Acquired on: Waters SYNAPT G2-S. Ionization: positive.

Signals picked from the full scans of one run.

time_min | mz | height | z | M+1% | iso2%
19.84 | 247.002 | 2.3e2 | - | - | -
19.84 | 141.005 | 1.5e2 | - | - | -
19.84 | 167.154 | 1.3e2 | - | - | -
19.85 | 308.014 | 2.7e2 | - | - | -
19.85 | 834.247 | 2.5e2 | - | - | -
19.85 | 148.086 | 2.0e2 | - | - | -
19.85 | 312.359 | 1.7e2 | - | - | -
19.85 | 346.312 | 1.7e2 | - | - | -
19.85 | 421.965 | 1.6e2 | - | - | -
19.85 | 802.243 | 1.4e2 | - | - | -
19.87 | 165.050 | 3.6e2 | - | - | -
19.87 | 761.208 | 3.2e2 | 1 | 51 | -
19.87 | 686.187 | 3.1e2 | - | - | -
19.87 | 230.248 | 2.3e2 | - | - | -
19.87 | 402.407 | 1.5e2 | - | - | -
19.87 | 155.972 | 1.4e2 | - | - | -
19.87 | 540.984 | 1.3e2 | - | - | -
19.87 | 100.979 | 1.2e2 | - | - | -
19.89 | 165.113 | 2.6e2 | - | - | -
19.89 | 182.999 | 2.4e2 | - | - | -
19.89 | 480.972 | 1.8e2 | - | - | -
19.89 | 172.944 | 1.8e2 | - | - | -
19.92 | 323.986 | 2.5e2 | - | - | -
19.92 | 199.179 | 1.9e2 | - | - | -
19.92 | 200.974 | 1.8e2 | - | - | -
19.92 | 480.982 | 1.8e2 | - | - | -
19.92 | 369.016 | 1.4e2 | - | - | -
19.93 | 487.499 | 3.2e2 | - | - | -
19.95 | 324.992 | 1.8e2 | - | - | -
19.95 | 363.374 | 1.3e2 | - | - | -
19.97 | 711.207 | 4.5e2 | - | - | -
19.97 | 161.040 | 1.7e2 | - | - | -
19.97 | 195.184 | 1.6e2 | - | - | -
19.98 | 835.238 | 3.1e2 | - | - | -
19.98 | 175.134 | 2.2e2 | - | - | -
19.98 | 280.095 | 1.6e2 | - | - | -
19.98 | 389.396 | 1.3e2 | - | - | -
19.98 | 166.097 | 1.3e2 | - | - | -
20.00 | 171.149 | 3.1e2 | - | - | -
20.00 | 359.240 | 2.4e2 | - | - | -
20.00 | 779.141 | 1.6e2 | - | - | -
20.00 | 199.180 | 1.4e2 | - | - | -
20.04 | 711.199 | 2.8e2 | - | - | -
20.04 | 711.217 | 1.3e2 | - | - | -
20.04 | 283.172 | 1.2e2 | - | - | -
20.04 | 688.201 | 1.2e2 | - | - | -
20.05 | 832.222 | 2.9e2 | - | - | -
20.05 | 536.163 | 2.7e2 | - | - | -
20.05 | 107.060 | 1.2e2 | - | - | -
20.07 | 611.182 | 3.1e2 | - | - | -
20.07 | 101.019 | 2.5e2 | - | - | -
20.07 | 762.218 | 2.0e2 | - | - | -
20.07 | 224.025 | 1.6e2 | - | - | -
20.07 | 335.338 | 1.5e2 | - | - | -
20.07 | 244.979 | 1.2e2 | - | - | -
20.09 | 685.189 | 3.3e2 | - | - | -
20.09 | 306.308 | 2.8e2 | - | - | -
20.09 | 123.040 | 1.6e2 | - | - | -
20.09 | 356.960 | 1.4e2 | - | - | -
20.10 | 324.985 | 2.7e2 | - | - | -
20.10 | 180.978 | 2.5e2 | - | - | -
20.10 | 422.469 | 1.4e2 | - | - | -
20.10 | 237.233 | 1.2e2 | - | - | -
20.12 | 612.176 | 2.3e2 | - | - | -
20.12 | 148.087 | 2.0e2 | - | - | -
20.12 | 413.265 | 1.8e2 | - | - | -
20.12 | 257.961 | 1.7e2 | - | - | -
20.12 | 296.955 | 1.5e2 | - | - | -
20.14 | 243.018 | 2.9e2 | - | - | -
20.14 | 286.338 | 1.6e2 | - | - | -
20.16 | 143.038 | 2.9e2 | - | - | -
20.16 | 286.039 | 2.2e2 | - | - | -
20.18 | 693.176 | 4.4e2 | - | - | -
20.18 | 212.236 | 3.4e2 | - | - | -
20.18 | 308.013 | 1.9e2 | - | - | -
20.18 | 835.223 | 1.7e2 | - | - | -
20.18 | 100.022 | 1.7e2 | - | - | -
20.18 | 355.069 | 1.6e2 | - | - | -
20.18 | 165.052 | 1.6e2 | - | - | -
20.18 | 516.543 | 1.5e2 | - | - | -
20.20 | 800.247 | 3.9e2 | - | - | -
20.20 | 266.035 | 3.4e2 | - | - | -
20.20 | 383.999 | 2.8e2 | - | - | -
20.20 | 262.978 | 2.7e2 | - | - | -
20.20 | 761.226 | 2.2e2 | - | - | -
20.20 | 274.974 | 1.7e2 | - | - | -
20.20 | 482.406 | 1.7e2 | - | - | -
20.22 | 198.974 | 3.7e2 | - | - | -
20.22 | 213.111 | 1.9e2 | - | - | -
20.22 | 392.244 | 1.5e2 | - | - | -
20.22 | 835.249 | 1.4e2 | - | - | -
20.22 | 423.201 | 1.3e2 | - | - | -
20.22 | 372.940 | 1.3e2 | - | - | -
20.24 | 551.628 | 2.7e2 | - | - | -
20.24 | 359.237 | 2.0e2 | - | - | -
20.24 | 344.981 | 1.6e2 | - | - | -
20.24 | 245.018 | 1.4e2 | - | - | -
20.25 | 301.020 | 3.6e2 | - | - | -
20.25 | 257.970 | 2.0e2 | - | - | -
20.25 | 360.956 | 1.5e2 | - | - | -
20.25 | 209.173 | 1.3e2 | - | - | -
20.27 | 711.208 | 3.4e2 | - | - | -
20.27 | 181.169 | 2.3e2 | - | - | -
20.27 | 779.149 | 1.5e2 | - | - | -
20.27 | 681.487 | 1.2e2 | - | - | -
20.29 | 751.217 | 2.7e2 | - | - | -
20.29 | 175.132 | 1.9e2 | - | - | -
20.29 | 367.018 | 1.6e2 | - | - | -
20.29 | 101.019 | 1.3e2 | - | - | -
20.29 | 200.971 | 1.3e2 | - | - | -
20.30 | 180.978 | 3.5e2 | - | - | -
20.30 | 480.978 | 2.7e2 | - | - | -
20.30 | 187.125 | 1.7e2 | - | - | -
20.32 | 286.044 | 3.9e2 | - | - | -
20.32 | 171.147 | 3.4e2 | - | - | -
20.32 | 388.392 | 3.0e2 | - | - | -
20.32 | 348.326 | 1.9e2 | - | - | -
20.34 | 280.097 | 2.6e2 | - | - | -
20.34 | 526.427 | 1.7e2 | - | - | -
20.36 | 258.278 | 1.8e2 | - | - | -
20.36 | 312.192 | 1.6e2 | - | - | -
20.36 | 336.193 | 1.5e2 | - | - | -
20.36 | 141.005 | 1.3e2 | - | - | -
20.37 | 799.246 | 4.3e2 | - | - | -
20.37 | 199.180 | 2.6e2 | - | - | -
20.37 | 241.273 | 2.2e2 | - | - | -
20.37 | 464.999 | 1.9e2 | - | - | -
20.37 | 226.184 | 1.2e2 | - | - | -
20.37 | 100.024 | 1.2e2 | - | - | -
20.39 | 375.216 | 2.7e2 | - | - | -
20.39 | 800.239 | 2.1e2 | - | - | -
20.39 | 335.338 | 1.4e2 | - | - | -
20.39 | 158.977 | 1.2e2 | - | - | -
20.41 | 145.027 | 3.8e2 | - | - | -
20.41 | 247.165 | 1.6e2 | - | - | -
20.41 | 226.021 | 1.2e2 | - | - | -
20.41 | 239.147 | 1.2e2 | - | - | -
20.42 | 326.377 | 3.0e2 | - | - | -
20.42 | 175.131 | 2.3e2 | - | - | -
20.42 | 637.464 | 1.9e2 | - | - | -
20.42 | 480.982 | 1.5e2 | - | - | -
20.42 | 418.244 | 1.3e2 | - | - | -
20.45 | 836.232 | 2.2e2 | - | - | -
20.45 | 681.485 | 2.0e2 | - | - | -
20.45 | 536.161 | 1.9e2 | - | - | -
20.45 | 715.165 | 1.3e2 | - | - | -
20.45 | 242.286 | 1.2e2 | - | - | -
20.47 | 243.018 | 2.4e2 | - | - | -
20.47 | 143.018 | 2.1e2 | - | - | -
20.47 | 296.957 | 1.6e2 | - | - | -
20.47 | 240.001 | 1.3e2 | - | - | -
20.49 | 241.270 | 2.5e2 | - | - | -
20.49 | 139.123 | 2.2e2 | - | - | -
20.49 | 306.309 | 2.1e2 | - | - | -
20.49 | 614.481 | 1.9e2 | - | - | -
20.50 | 801.232 | 1.6e2 | 1 | 74 | -
20.50 | 101.950 | 1.6e2 | - | - | -
20.50 | 191.130 | 1.2e2 | - | - | -
20.52 | 301.019 | 2.4e2 | - | - | -
20.52 | 257.968 | 2.2e2 | - | - | -
20.52 | 401.215 | 1.7e2 | - | - | -
20.52 | 144.102 | 1.6e2 | - | - | -
20.52 | 360.956 | 1.2e2 | - | - | -
20.52 | 368.423 | 1.2e2 | - | - | -
20.54 | 550.619 | 1.8e2 | - | - | -
20.54 | 209.153 | 1.5e2 | - | - | -
20.54 | 241.000 | 1.3e2 | - | - | -
20.54 | 422.936 | 1.3e2 | - | - | -
20.56 | 287.039 | 2.6e2 | - | - | -
20.56 | 258.277 | 1.8e2 | - | - | -
20.56 | 399.252 | 1.2e2 | - | - | -
20.57 | 307.013 | 2.9e2 | - | - | -
20.57 | 226.179 | 2.4e2 | - | - | -
20.57 | 100.971 | 2.0e2 | - | - | -
20.57 | 323.987 | 1.9e2 | - | - | -
20.57 | 161.041 | 1.7e2 | - | - | -
20.57 | 101.020 | 1.5e2 | - | - | -
20.57 | 376.357 | 1.2e2 | - | - | -
20.57 | 332.935 | 1.2e2 | - | - | -
20.59 | 761.216 | 4.4e2 | 1 | 31 | -
20.59 | 612.182 | 2.6e2 | - | - | -
20.59 | 414.953 | 2.3e2 | - | - | -
20.59 | 836.245 | 1.2e2 | - | - | -
20.61 | 694.178 | 2.0e2 | - | - | -
20.61 | 340.984 | 1.4e2 | - | - | -
20.62 | 200.988 | 2.1e2 | - | - | -
20.62 | 516.535 | 2.1e2 | - | - | -
20.62 | 301.015 | 1.8e2 | - | - | -
20.62 | 803.244 | 1.8e2 | - | - | -
20.62 | 402.408 | 1.5e2 | - | - | -
20.62 | 309.007 | 1.4e2 | - | - | -
20.64 | 104.992 | 3.9e2 | - | - | -
20.64 | 149.023 | 2.5e2 | - | - | -
20.64 | 688.203 | 1.5e2 | - | - | -
20.66 | 375.214 | 2.8e2 | - | - | -
20.66 | 102.009 | 1.6e2 | - | - | -
20.66 | 688.196 | 1.6e2 | - | - | -
20.66 | 715.157 | 1.4e2 | - | - | -
20.66 | 399.246 | 1.2e2 | - | - | -
20.68 | 324.989 | 1.7e2 | - | - | -
